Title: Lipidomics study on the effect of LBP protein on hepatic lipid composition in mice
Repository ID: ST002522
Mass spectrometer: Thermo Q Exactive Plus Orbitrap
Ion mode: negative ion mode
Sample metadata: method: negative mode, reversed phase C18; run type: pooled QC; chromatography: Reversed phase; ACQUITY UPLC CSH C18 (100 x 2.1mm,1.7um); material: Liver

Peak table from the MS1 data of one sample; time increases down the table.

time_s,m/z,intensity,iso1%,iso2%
113,526.2899,8.7e5,29,-
113,316.7368,7.7e5,-,-
113,318.7350,4.0e5,-,-
113,552.3273,3.9e5,28,-
113,503.2944,3.5e5,-,-
113,462.8759,1.2e5,-,-
113,293.2104,1.1e5,-,-
113,247.8079,9.8e4,-,-
113,316.8848,9.7e4,-,-
115,242.9416,6.1e5,-,-
115,372.8990,2.1e5,-,-
115,248.8980,1.6e5,-,-
115,508.8728,1.2e5,-,-
115,665.2105,8.8e4,-,-
115,367.9039,8.6e4,-,-
116,310.9288,3.6e5,-,-
116,378.9157,3.6e5,-,-
116,446.9026,1.8e5,-,-
116,316.9456,1.7e5,-,-
116,456.8587,1.6e5,-,-
116,570.2782,1.5e5,-,-
116,388.8713,1.5e5,-,-
116,514.8897,1.2e5,-,-
116,594.2775,1.1e5,-,-
116,254.9151,1.1e5,-,-
116,384.9328,1.0e5,-,-
117,489.2747,4.7e5,30,-
117,473.2793,2.0e5,-,-
117,440.8856,1.8e5,-,-
117,326.9013,1.7e5,-,-
117,288.9343,1.4e5,-,-
117,258.9142,1.3e5,-,-
117,524.8457,9.2e4,-,-
119,554.2849,3.0e5,-,-
119,464.2752,2.7e5,-,-
119,608.3511,2.0e5,-,-
119,215.0200,1.4e5,-,-
119,395.2410,9.9e4,-,-
120,744.2880,6.4e5,-,-
120,739.2746,3.8e5,-,-
